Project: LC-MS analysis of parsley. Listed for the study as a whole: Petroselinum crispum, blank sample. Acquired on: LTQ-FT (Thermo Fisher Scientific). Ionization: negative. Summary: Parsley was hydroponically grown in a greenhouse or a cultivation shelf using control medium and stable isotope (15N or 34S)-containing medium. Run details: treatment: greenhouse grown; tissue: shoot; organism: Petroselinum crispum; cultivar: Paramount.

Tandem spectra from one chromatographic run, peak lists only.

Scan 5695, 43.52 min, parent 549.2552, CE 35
strong (>30%): 489.314 531.240
medium (5-30%): 157.114 431.341 432.514 441.330 446.254 469.187 472.210 487.445 488.452 490.355 503.151 506.228 508.456 514.314 520.652 532.371

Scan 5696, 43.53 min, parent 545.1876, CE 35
strong (>30%): 417.211
medium (5-30%): 373.186 485.150
weak (<5%): 268.918 399.193

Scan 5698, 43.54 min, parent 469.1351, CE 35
strong (>30%): 325.150
medium (5-30%): 160.938 367.099

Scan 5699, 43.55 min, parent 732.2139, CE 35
strong (>30%): 269.067 545.204 563.153 605.131
medium (5-30%): 462.248

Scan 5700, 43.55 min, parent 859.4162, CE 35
strong (>30%): 683.442 841.385
medium (5-30%): 359.443 521.330 682.667 840.395
weak (<5%): 681.512 823.436

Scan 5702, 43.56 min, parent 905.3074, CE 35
strong (>30%): 729.231
medium (5-30%): 523.096 711.251 747.336 758.398 819.438 861.457 887.298
weak (<5%): 457.320 845.667

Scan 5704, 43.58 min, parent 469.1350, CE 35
strong (>30%): 325.129
medium (5-30%): 160.960 367.108

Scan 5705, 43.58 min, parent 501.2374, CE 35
strong (>30%): 483.267
weak (<5%): 467.334

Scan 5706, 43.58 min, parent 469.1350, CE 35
strong (>30%): 325.134 326.193
medium (5-30%): 161.012 367.065 368.132

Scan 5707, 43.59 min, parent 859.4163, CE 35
strong (>30%): 683.410 841.391
medium (5-30%): 359.343 521.461 682.371 823.362 840.556
weak (<5%): 697.439 702.228 779.412 799.484 842.459

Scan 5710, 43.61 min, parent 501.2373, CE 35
strong (>30%): 483.216
medium (5-30%): 467.355

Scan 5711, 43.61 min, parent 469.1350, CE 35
strong (>30%): 325.154 326.213
medium (5-30%): 160.971 367.130 368.149 452.103
weak (<5%): 426.322

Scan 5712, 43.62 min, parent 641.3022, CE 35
strong (>30%): 465.320 466.330
medium (5-30%): 448.402 580.408 582.328 623.319 624.324

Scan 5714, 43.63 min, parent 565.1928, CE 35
strong (>30%): 339.030 340.391 341.293 399.092 405.203 466.337 537.143 548.471 549.445
medium (5-30%): 229.096 285.196 325.092 390.198 396.364 403.114 418.734 447.357 523.171

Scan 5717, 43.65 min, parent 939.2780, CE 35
strong (>30%): 515.414 781.424 848.623 853.248 921.218
medium (5-30%): 283.749 565.367 589.563 596.528 601.417 733.579 757.057 763.335 777.219 846.553 891.248 895.538

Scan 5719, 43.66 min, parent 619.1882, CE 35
strong (>30%): 286.061 303.104 337.252 341.223 341.943 443.289 457.248 499.528 533.303 573.331 575.248 600.656 601.331
medium (5-30%): 367.248 399.242 415.184 519.312 571.362

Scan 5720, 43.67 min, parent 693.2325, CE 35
strong (>30%): 401.135 433.167 531.163
medium (5-30%): 227.129 253.109 270.101 271.122 330.236 675.423

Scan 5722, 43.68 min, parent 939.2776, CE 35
strong (>30%): 492.987 555.388 588.617 723.282 777.063 795.039 852.247 895.216 909.461
medium (5-30%): 604.990 617.249 763.214

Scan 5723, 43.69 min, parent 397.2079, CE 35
strong (>30%): 233.211 238.939 251.011 263.186 293.169 365.079
medium (5-30%): 145.124 148.876 264.133 276.998

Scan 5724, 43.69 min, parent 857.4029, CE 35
strong (>30%): 681.428 839.415
medium (5-30%): 357.243 519.379 592.182 593.295 611.361 682.304 683.219 700.209 701.300 838.636
weak (<5%): 525.289 795.440 797.495

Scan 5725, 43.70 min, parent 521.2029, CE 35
strong (>30%): 227.155 329.253 359.009
weak (<5%): 461.349 503.183

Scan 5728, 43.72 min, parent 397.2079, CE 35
strong (>30%): 133.873 233.087 264.191 295.310 321.331 353.325 367.399
medium (5-30%): 113.030 162.115 169.064 192.959 263.224 277.126 281.227 282.094 318.116 324.356

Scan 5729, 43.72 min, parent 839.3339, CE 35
strong (>30%): 779.290 807.306
medium (5-30%): 747.367 789.356 821.321

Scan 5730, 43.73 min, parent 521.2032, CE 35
strong (>30%): 227.164 329.225 359.149
medium (5-30%): 503.210

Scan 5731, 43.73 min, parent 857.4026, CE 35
strong (>30%): 681.386 839.434
medium (5-30%): 357.416 519.485 592.287 682.264 683.322 700.269 701.358
weak (<5%): 821.429

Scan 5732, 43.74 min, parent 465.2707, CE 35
strong (>30%): 285.343 303.241 447.367
weak (<5%): 327.296

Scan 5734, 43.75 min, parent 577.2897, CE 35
strong (>30%): 413.239 431.120 513.313 531.330 559.175
medium (5-30%): 163.061 399.093 401.052 430.307 456.978 461.327 489.086 489.977 517.487 530.704 533.341
weak (<5%): 535.382 550.367

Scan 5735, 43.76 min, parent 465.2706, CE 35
strong (>30%): 285.233 303.255 447.318

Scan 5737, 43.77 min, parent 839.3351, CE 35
strong (>30%): 779.237 807.279
medium (5-30%): 747.317 789.291 821.275

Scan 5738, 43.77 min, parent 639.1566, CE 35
strong (>30%): 301.098
medium (5-30%): 284.156 299.144 300.344 463.338 621.231
weak (<5%): 285.173 337.179

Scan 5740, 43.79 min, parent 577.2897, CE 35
strong (>30%): 413.152 513.274 531.138
medium (5-30%): 399.263 431.261 456.988 461.464 489.262 529.405 533.238 559.265
weak (<5%): 430.451 517.144 547.112

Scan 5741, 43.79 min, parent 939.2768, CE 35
strong (>30%): 792.407 880.335 922.534
medium (5-30%): 269.041 501.174 521.995 624.282 661.146 670.220 714.261 747.377 760.571 764.429 825.701 868.453 904.324 906.110 908.132

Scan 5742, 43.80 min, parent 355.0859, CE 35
strong (>30%): 120.980 189.161 193.160
medium (5-30%): 166.894 171.145 205.056 223.096 311.264 340.181
weak (<5%): 127.110 134.950 337.340

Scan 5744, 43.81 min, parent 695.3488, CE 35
strong (>30%): 269.072 545.220
medium (5-30%): 431.191 443.136 519.399 563.247 575.236 651.429 677.358
weak (<5%): 311.116 676.334

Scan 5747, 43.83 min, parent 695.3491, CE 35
strong (>30%): 269.096
medium (5-30%): 431.260 443.148 545.159 563.266 651.323 677.303
weak (<5%): 311.182 575.206

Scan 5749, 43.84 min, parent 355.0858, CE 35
strong (>30%): 193.067
medium (5-30%): 113.070 120.921 149.163 189.012 223.245 267.197 311.300 337.136
weak (<5%): 205.131 295.111 340.201

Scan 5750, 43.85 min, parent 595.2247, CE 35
strong (>30%): 419.353 463.271 551.237 577.234
medium (5-30%): 269.107 270.033 271.171 301.220 415.312 431.173 433.250 443.292 473.999 475.467 503.412 505.413 508.081 575.323

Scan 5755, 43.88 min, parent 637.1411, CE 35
strong (>30%): 284.088 299.086
medium (5-30%): 619.299

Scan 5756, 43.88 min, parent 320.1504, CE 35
strong (>30%): 186.006
medium (5-30%): 126.037 260.193

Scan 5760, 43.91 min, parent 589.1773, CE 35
strong (>30%): 301.181 417.229 545.271
medium (5-30%): 389.156 399.098 527.197 540.392 571.219
weak (<5%): 493.114 570.258

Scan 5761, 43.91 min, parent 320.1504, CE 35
strong (>30%): 186.021
medium (5-30%): 126.006 260.110

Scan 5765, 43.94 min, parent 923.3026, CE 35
strong (>30%): 599.154 761.222
medium (5-30%): 701.281

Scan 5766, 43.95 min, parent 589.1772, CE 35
strong (>30%): 417.199 545.302 571.175
medium (5-30%): 301.134 371.160 389.222 399.200 415.210 433.148 529.369 543.426 570.110
weak (<5%): 493.154 559.412

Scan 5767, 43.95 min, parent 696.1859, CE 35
strong (>30%): 269.012
medium (5-30%): 270.059 311.179 443.147 545.144 563.183 677.362
weak (<5%): 431.095 546.181

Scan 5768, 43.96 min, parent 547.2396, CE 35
strong (>30%): 503.200
medium (5-30%): 310.949

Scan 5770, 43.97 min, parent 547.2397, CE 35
strong (>30%): 503.172
medium (5-30%): 310.960

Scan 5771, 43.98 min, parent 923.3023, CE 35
strong (>30%): 599.262 761.207
medium (5-30%): 701.304

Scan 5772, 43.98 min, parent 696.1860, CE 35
strong (>30%): 269.094
medium (5-30%): 270.168 311.140 443.171 545.141 563.209 677.275
weak (<5%): 564.192

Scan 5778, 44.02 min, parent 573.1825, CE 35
strong (>30%): 265.171
medium (5-30%): 191.065 235.094 409.096
weak (<5%): 221.064 247.152

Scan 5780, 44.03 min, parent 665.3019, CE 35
strong (>30%): 489.237
medium (5-30%): 605.384 647.355
weak (<5%): 471.348 603.420

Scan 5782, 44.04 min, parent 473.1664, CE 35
strong (>30%): 233.063 293.167
medium (5-30%): 164.154 179.007 191.076 399.235

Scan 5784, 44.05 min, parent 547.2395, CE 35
strong (>30%): 192.986 311.009 371.161 487.209 503.176 504.203 505.356 529.375
medium (5-30%): 209.141 337.077 385.405 415.210 443.225 459.345 488.422 501.041 506.444 530.131

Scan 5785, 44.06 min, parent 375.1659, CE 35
strong (>30%): 213.007 288.326 337.055 347.157 357.197
medium (5-30%): 125.118 184.857 231.223 238.955 285.104 295.184 319.359 327.320 329.010 343.122 354.989 358.041 360.341

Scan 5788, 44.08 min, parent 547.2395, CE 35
strong (>30%): 487.159 503.970 530.230
medium (5-30%): 311.026 325.248 341.875 354.975 367.311 371.295 372.295 415.206 429.328 485.396 494.424 505.273 506.222 512.379 529.286

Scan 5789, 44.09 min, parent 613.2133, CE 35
strong (>30%): 399.160 417.122 539.275 569.227
medium (5-30%): 551.311 595.174

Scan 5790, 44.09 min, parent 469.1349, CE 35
strong (>30%): 325.206
medium (5-30%): 160.861 305.226 367.118 381.244 425.250 450.276 451.247
weak (<5%): 163.036

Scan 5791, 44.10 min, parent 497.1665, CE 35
strong (>30%): 163.049 333.130 479.210
medium (5-30%): 170.991 176.998 189.077 195.099 231.102 237.102 273.110 315.204 325.049
weak (<5%): 219.076 437.057 451.335 453.259

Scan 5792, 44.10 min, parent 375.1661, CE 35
strong (>30%): 317.329 327.049 329.307 331.228 345.398 356.316 357.349
medium (5-30%): 165.126 175.088 208.976 217.178 230.033 231.261 289.008 359.090 360.415

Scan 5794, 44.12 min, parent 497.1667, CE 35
strong (>30%): 163.010 333.076 479.277
medium (5-30%): 171.056 177.140 189.022 195.003 237.060 255.110 273.263 315.064 325.105 453.190 478.165
weak (<5%): 231.090

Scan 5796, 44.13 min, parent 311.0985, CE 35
strong (>30%): 283.131
medium (5-30%): 147.037 266.977 293.192

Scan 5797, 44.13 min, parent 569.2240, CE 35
strong (>30%): 399.199 417.246 453.285 465.340 523.253 524.524 551.061
medium (5-30%): 313.198 389.438 393.271 407.328 437.243 481.388 509.236 521.208 525.562 527.248 539.345

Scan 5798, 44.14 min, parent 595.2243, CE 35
strong (>30%): 419.387 577.268
medium (5-30%): 389.268 401.253 417.169 433.331 463.369 533.196 535.305 551.361
weak (<5%): 415.206 576.447

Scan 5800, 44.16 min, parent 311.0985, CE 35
strong (>30%): 147.028 283.129
medium (5-30%): 267.198 293.166
weak (<5%): 191.038

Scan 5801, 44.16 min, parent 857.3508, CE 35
strong (>30%): 681.531 839.288
medium (5-30%): 357.427 519.383 551.209 677.468 679.278 680.894 813.365 827.537
weak (<5%): 310.827 821.278

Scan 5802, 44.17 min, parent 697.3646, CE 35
strong (>30%): 521.486 679.441
medium (5-30%): 269.100 270.110 341.375 359.265 503.414 546.139 547.158 564.010 577.408 617.539 637.311 667.350 678.336
weak (<5%): 520.432 565.224 661.435

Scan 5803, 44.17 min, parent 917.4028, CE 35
strong (>30%): 535.308 609.514 741.580 899.443
medium (5-30%): 548.371 549.373 575.188 593.234 595.422 637.565 707.722 755.321 767.451 785.256 817.070 827.321 851.741 873.227

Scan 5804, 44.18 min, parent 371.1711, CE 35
strong (>30%): 209.105
medium (5-30%): 194.023
weak (<5%): 327.197

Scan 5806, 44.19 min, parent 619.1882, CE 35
strong (>30%): 443.324 601.309
medium (5-30%): 193.100 263.183 337.143 425.374 557.245 559.271 575.314
weak (<5%): 245.249 600.321

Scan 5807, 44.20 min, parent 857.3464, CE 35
strong (>30%): 681.355 839.390
medium (5-30%): 310.935 519.350 551.341 677.527 695.080 797.518 812.816 821.402 838.351
weak (<5%): 357.266 501.601 579.226

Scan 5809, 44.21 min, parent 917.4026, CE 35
strong (>30%): 593.088 623.395 741.354 753.265 873.582 899.608
medium (5-30%): 285.167 545.134 561.361 589.360 645.853 649.541 736.798 755.329 770.975 796.652 829.290 883.563

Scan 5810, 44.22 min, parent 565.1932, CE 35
strong (>30%): 327.251 339.163
medium (5-30%): 270.130 356.664 505.283 518.566
weak (<5%): 269.099 271.151 547.448

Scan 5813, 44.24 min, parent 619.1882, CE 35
strong (>30%): 443.269 601.299
medium (5-30%): 263.110 337.090 531.281 557.271 559.361 575.363
weak (<5%): 193.155 577.018 583.444

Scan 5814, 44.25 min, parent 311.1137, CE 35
strong (>30%): 147.006 283.209
medium (5-30%): 265.125 267.128 268.060 293.202 296.135

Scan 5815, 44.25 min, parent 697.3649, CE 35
strong (>30%): 521.477 678.256 679.379
medium (5-30%): 269.202 341.311 359.422 503.411 520.555 637.386 653.230 667.391
weak (<5%): 270.144 510.321 546.144 617.474 661.288
